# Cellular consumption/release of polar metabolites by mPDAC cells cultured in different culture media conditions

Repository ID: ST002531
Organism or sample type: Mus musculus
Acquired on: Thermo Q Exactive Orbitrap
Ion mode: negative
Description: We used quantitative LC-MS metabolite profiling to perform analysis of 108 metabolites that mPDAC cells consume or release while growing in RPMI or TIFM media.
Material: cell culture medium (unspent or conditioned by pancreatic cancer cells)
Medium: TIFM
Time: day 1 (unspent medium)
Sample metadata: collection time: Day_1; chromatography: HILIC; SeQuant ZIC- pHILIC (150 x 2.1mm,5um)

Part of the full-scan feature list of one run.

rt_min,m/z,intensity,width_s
6.22,384.526,3.6e4,14
6.22,287.175,3.4e4,15
6.22,184.704,3.2e4,17
6.22,85.005,3.0e4,28
6.22,237.871,2.8e4,13
6.22,227.529,2.5e4,11
6.22,82.637,2.3e4,22
6.24,211.010,1.5e5,19
6.24,87.009,8.3e4,33
6.24,132.036,7.7e4,17
6.24,129.019,3.4e4,19
6.24,125.902,3.1e4,8
6.24,221.007,3.0e4,22
6.24,121.884,2.7e4,15
6.24,146.693,2.7e4,19
6.24,109.794,2.7e4,8
6.24,436.951,2.5e4,12
6.24,117.436,2.3e4,14
6.26,159.475,9.5e4,18
6.26,86.161,5.6e4,21
6.26,139.977,4.7e4,17
6.26,188.417,4.1e4,20
6.26,294.399,3.6e4,7
6.26,192.004,3.5e4,17
6.26,197.527,3.2e4,20
6.26,245.159,2.9e4,20
6.26,166.995,2.8e4,40
6.26,395.751,2.0e4,11
6.28,76.971,1.4e5,7
6.28,92.028,6.0e4,25
6.28,92.046,5.7e4,11
6.28,168.752,3.4e4,19
6.30,124.002,5.4e4,21
6.30,339.930,4.6e4,15
6.30,159.472,4.1e4,8
6.30,250.850,2.9e4,13
6.30,125.994,1.9e4,11
6.32,170.041,8.8e4,22
6.32,423.930,6.1e4,18
6.34,92.038,2.5e5,7
6.34,85.013,4.6e4,25
6.34,150.922,3.5e4,15
6.34,148.971,3.3e4,17
6.34,423.938,3.1e4,8
6.34,89.043,3.1e4,9
6.36,124.985,7.7e4,15
6.36,161.915,5.0e4,9
6.36,254.884,4.3e4,20
6.36,138.021,2.1e4,11
6.38,237.960,6.7e4,27
6.38,314.933,6.0e4,24
6.38,101.982,5.6e4,18
6.38,243.901,5.3e4,10
6.38,233.976,2.5e4,20
6.38,220.121,2.3e4,14
6.38,159.531,2.1e4,34
6.40,209.951,9.8e4,8
6.40,160.099,9.7e4,15
6.40,94.978,5.3e4,13
6.40,157.978,4.3e4,26
6.40,391.911,2.4e4,20
6.40,167.954,2.2e4,11
6.42,158.120,9.7e4,13
6.42,204.089,5.9e4,14
6.42,348.094,3.3e4,13
6.44,264.111,1.1e5,17
6.44,202.110,1.0e5,15
6.44,115.005,2.8e4,8
6.46,315.930,5.4e4,19
6.46,277.966,5.3e4,20
6.46,334.980,2.5e4,7
6.46,357.941,2.3e4,13
6.48,295.923,4.9e4,20
6.48,122.026,2.5e4,21
6.50,96.978,2.1e5,164
6.50,85.030,3.4e4,38
6.50,423.955,3.3e4,6
6.52,76.971,1.8e5,14
6.52,91.032,8.3e4,5
6.52,130.083,5.3e4,7
6.52,119.036,3.4e4,25
6.52,115.005,3.3e4,14
6.52,124.008,2.9e4,27
6.54,237.952,2.1e5,33
6.54,101.025,3.2e4,18
6.54,128.998,2.6e4,40
6.56,356.174,2.6e4,23
6.56,165.080,2.3e4,19
6.56,81.046,2.1e4,18
6.58,94.990,2.8e4,8
6.58,116.961,2.3e4,30
6.60,136.108,1.0e5,17
6.60,304.055,7.6e4,13
6.60,300.123,6.4e4,34
6.60,131.085,4.2e4,13
6.60,334.960,2.5e4,8
6.60,355.190,2.1e4,27
6.62,226.077,3.1e4,9
6.64,139.020,7.9e4,7
6.64,130.093,5.6e4,18
6.64,340.050,2.5e4,8
6.64,668.109,2.2e4,12
6.64,188.976,2.2e4,12
6.66,152.004,8.9e4,29
6.66,104.004,2.1e4,31
6.66,160.951,2.1e4,45
6.66,125.902,2.0e4,9
6.66,130.104,2.0e4,9
6.68,169.100,1.0e5,46
6.68,384.156,9.7e4,8
6.68,134.083,5.0e4,14
6.68,75.009,4.2e4,37
6.68,268.072,4.0e4,14
6.68,351.059,3.6e4,18
6.68,130.075,3.3e4,11
6.68,270.067,2.8e4,19
6.68,91.032,2.5e4,6
6.68,388.144,2.4e4,8
6.70,76.971,2.2e5,15
6.70,116.036,1.2e5,29
6.70,334.060,7.7e4,14
6.70,199.002,3.6e4,42
6.70,86.000,3.4e4,5
6.70,74.025,2.3e4,31
6.70,134.974,2.2e4,26
6.72,139.020,9.1e4,10
6.72,406.138,2.3e4,13
6.72,275.937,2.3e4,25
6.74,166.083,9.1e4,24
6.74,139.027,3.7e4,23
6.74,535.157,2.7e4,7
6.74,185.966,2.4e4,31
6.78,289.058,4.2e4,14
6.78,100.005,2.0e4,30
6.80,126.906,1.5e5,18
6.80,244.034,4.2e4,18
6.80,220.938,2.2e4,15
6.80,113.025,2.1e4,55
6.80,156.068,2.0e4,37
6.80,100.041,1.9e4,25
6.82,399.990,3.7e4,13
6.82,196.049,2.6e4,23
6.82,162.079,2.6e4,38
6.82,449.028,2.6e4,15
6.82,401.136,2.4e4,14
6.82,329.051,2.3e4,7
6.82,334.982,2.1e4,8
6.84,153.062,6.2e4,15
6.84,225.066,6.1e4,15
6.84,94.984,4.4e4,26
6.84,553.748,2.1e4,6
6.84,239.061,2.0e4,26
6.84,233.976,2.0e4,12
6.88,167.059,2.1e4,30
6.90,148.040,3.0e4,8
6.90,148.051,2.8e4,6
6.90,149.044,2.7e4,13
6.92,377.051,6.4e4,17
6.94,128.031,7.0e4,12
6.94,334.953,2.5e4,10
6.94,188.038,1.9e4,14
6.96,133.048,1.0e5,14
6.98,406.956,2.6e4,32
6.98,138.371,2.6e4,10
6.98,523.372,2.3e4,38
7.00,228.934,2.5e4,18
7.00,320.898,2.3e4,17
7.00,157.015,1.9e4,42
7.02,423.941,2.2e4,11
7.04,76.971,1.3e5,5
7.04,128.031,1.1e5,11
7.04,143.036,2.9e4,34
7.04,255.883,2.0e4,26
7.04,333.994,2.0e4,27
7.04,234.924,1.9e4,20
7.06,133.048,1.6e5,12
7.08,133.066,5.6e4,12
7.08,133.037,3.4e4,13
7.10,328.978,1.6e5,30
7.10,128.040,1.2e5,17
7.10,133.031,2.7e4,17
7.10,128.015,2.3e4,14
7.12,160.028,1.8e5,30
7.12,303.003,1.3e5,31
7.12,133.057,1.2e5,12
7.12,304.000,9.9e4,29
7.12,192.913,9.4e4,74
7.12,232.979,5.1e4,24
7.12,217.036,2.4e4,29
7.12,662.410,2.3e4,16
7.14,76.971,1.1e5,17
7.14,273.885,9.0e4,73
7.14,224.025,5.6e4,27
7.14,129.034,5.4e4,19
7.14,150.018,5.2e4,20
7.14,131.011,2.4e4,26
7.14,159.531,2.2e4,30
7.14,230.969,2.2e4,34
7.16,130.041,1.0e5,20
7.16,115.034,4.9e4,20
7.16,131.046,3.4e4,11
7.16,128.025,3.2e4,14
7.16,261.093,2.6e4,8
7.16,195.028,2.3e4,22
7.17,128.032,1.4e5,6
7.17,128.043,5.1e4,22
7.17,128.049,4.5e4,20
7.17,227.962,3.5e4,22
7.17,138.371,3.3e4,11
7.17,865.162,2.8e4,32
7.17,159.414,2.2e4,63
7.17,381.978,2.0e4,17
7.19,309.017,1.3e5,31
7.19,284.079,4.1e4,16
7.19,94.985,3.6e4,8
7.19,289.096,3.3e4,14
7.19,190.011,2.1e4,11
7.21,309.024,3.5e4,28
7.21,137.025,2.3e4,91
7.23,195.907,2.6e5,78
7.23,133.049,2.4e5,12
7.23,267.113,2.1e5,17
7.23,384.998,2.0e5,31
7.23,133.048,2.0e5,18
7.23,379.981,1.5e5,26
7.23,257.080,1.0e5,17
7.23,201.115,9.1e4,25
7.23,138.371,3.7e4,6
7.23,304.007,3.6e4,24
7.23,366.987,2.8e4,28
7.23,297.155,2.4e4,19
7.23,121.030,2.0e4,100
7.25,288.086,1.0e5,16
7.25,229.042,9.2e4,26
7.25,134.050,9.0e4,17
7.25,306.017,8.4e4,26
7.25,201.041,5.9e4,18
7.25,228.972,5.8e4,35
7.25,133.066,5.5e4,11
7.25,159.473,4.5e4,31
7.25,121.005,3.8e4,7
7.25,423.934,3.7e4,11
7.25,133.070,3.1e4,13
7.25,125.901,2.5e4,10
7.25,212.019,2.1e4,20
7.25,250.850,2.0e4,30
7.27,223.023,2.5e4,13
7.27,361.970,2.5e4,11
7.29,308.019,2.0e5,30
7.29,297.000,1.1e5,35
7.29,196.024,3.8e4,13
7.29,457.959,2.5e4,12
7.29,127.898,2.1e4,32
7.29,462.975,2.0e4,25
7.31,150.964,3.7e4,28
7.31,423.922,3.5e4,7
7.31,244.961,2.8e4,18
7.31,168.974,2.1e4,26
7.31,350.359,2.0e4,47
7.33,143.917,6.5e4,38
7.33,202.671,2.2e4,8
7.33,93.997,2.0e4,8
7.33,753.657,2.0e4,16
7.35,163.083,6.8e4,13
7.35,637.886,3.2e4,11
7.35,339.203,2.9e4,24
7.35,296.943,2.3e4,10
7.37,84.991,1.7e5,28
7.37,141.987,4.7e4,23
7.37,80.976,3.2e4,13
7.37,108.008,3.0e4,10
7.37,142.984,3.0e4,24
7.37,499.153,2.3e4,59
7.37,130.985,2.0e4,13
7.37,82.973,2.0e4,24
7.39,88.005,1.5e5,28
7.39,361.041,1.3e5,8
7.39,112.987,9.9e4,12
7.39,194.098,6.8e4,10
7.39,79.031,6.2e4,10
7.39,128.981,4.2e4,20
7.39,152.979,3.8e4,13
7.39,122.977,3.2e4,36
7.39,270.891,2.8e4,61
7.39,200.954,2.8e4,8
7.39,107.017,2.5e4,30
7.39,439.018,2.4e4,8
7.39,118.967,2.2e4,17
7.39,368.064,2.1e4,6
7.39,256.929,2.1e4,29
7.41,146.047,1.2e5,11
7.41,131.038,7.5e4,7
7.41,278.932,6.7e4,13
7.41,256.088,5.7e4,25
7.41,190.957,5.1e4,18
7.41,219.965,4.3e4,14
7.41,220.962,3.1e4,18
7.41,320.014,2.7e4,7
7.41,159.060,2.6e4,8
7.43,149.048,2.1e5,8
7.43,76.971,1.1e5,6
7.43,323.015,6.4e4,8
7.43,91.008,4.7e4,7
7.43,326.911,3.2e4,14
7.45,119.036,1.1e5,7
7.45,151.064,5.8e4,10
7.45,274.883,4.5e4,71
7.45,237.952,4.1e4,25
7.45,144.031,2.7e4,14
7.47,313.934,1.0e5,40
7.47,136.041,8.0e4,22
7.47,362.061,3.8e4,19
7.47,179.087,3.1e4,19
7.47,189.042,3.1e4,8
7.47,177.035,2.8e4,10
7.47,428.841,2.8e4,18
7.47,114.021,2.8e4,11
7.47,492.857,2.2e4,11
7.47,865.184,2.2e4,14
7.47,182.059,2.1e4,16
7.47,391.912,2.0e4,10
7.47,176.004,2.0e4,10
7.47,334.986,1.9e4,8
7.47,255.884,1.9e4,36
7.50,124.992,1.3e5,7
7.50,102.020,5.1e4,8
7.50,290.896,3.9e4,14
7.50,252.094,3.1e4,13
7.50,314.933,2.3e4,38
7.52,76.971,1.8e5,5
7.52,254.884,1.5e5,43
7.52,210.933,8.1e4,42
7.52,196.905,7.6e4,78
7.52,135.946,6.1e4,24
7.52,298.959,4.6e4,8
7.52,414.879,4.0e4,17
7.52,330.864,2.5e4,42
7.52,406.906,2.2e4,12
7.52,86.000,2.1e4,7
7.52,104.027,2.1e4,8
7.54,174.956,2.1e5,38
7.54,252.886,1.3e5,46
7.54,411.093,1.1e5,25
7.54,350.864,9.0e4,43
7.54,173.083,7.0e4,12
7.54,161.068,6.4e4,11
7.54,292.894,6.1e4,19
7.54,234.923,5.1e4,30
7.54,325.187,5.0e4,47
7.54,433.044,3.8e4,12
7.54,127.949,3.8e4,12
7.54,115.005,3.5e4,8
7.54,312.902,2.9e4,14
7.54,196.912,2.9e4,61
7.54,170.084,2.5e4,54
7.56,154.949,2.4e5,38
7.56,310.905,2.0e5,32
7.56,259.078,9.9e4,11
7.56,276.934,6.9e4,103
7.56,233.926,6.3e4,36
7.56,311.904,5.2e4,16
7.56,370.872,4.3e4,14
7.56,137.942,3.1e4,11
7.56,339.994,3.0e4,6
7.56,215.069,2.9e4,14
7.56,142.918,2.8e4,42
7.56,156.067,2.0e4,23
7.58,320.898,3.4e4,31
7.58,332.862,2.9e4,42
7.58,233.976,2.8e4,35
7.58,450.984,2.6e4,8
7.58,485.137,2.4e4,65
7.58,293.893,2.1e4,19
7.58,104.004,2.0e4,12
7.60,373.006,1.3e5,11
7.60,263.146,8.9e4,12
7.60,134.974,3.3e4,32
7.60,124.008,2.6e4,10
7.60,335.905,2.6e4,37
7.60,160.951,2.3e4,31
7.60,103.023,2.0e4,7
7.60,474.846,2.0e4,16
7.60,365.990,2.0e4,10
7.62,166.027,2.1e5,11
7.62,286.914,4.2e4,36
7.62,270.113,3.8e4,13
7.62,336.010,3.4e4,11
7.62,311.954,2.5e4,23
7.62,662.405,2.2e4,12
7.62,157.125,2.1e4,36
7.62,126.906,2.0e4,20
7.62,380.909,2.0e4,24
7.63,128.073,2.0e5,13
7.63,171.068,1.6e5,14
7.63,336.901,9.2e4,40
7.63,241.107,5.8e4,14
7.63,291.039,2.7e4,13
7.63,156.945,2.2e4,31
7.63,106.004,2.0e4,38
7.63,158.047,1.9e4,10
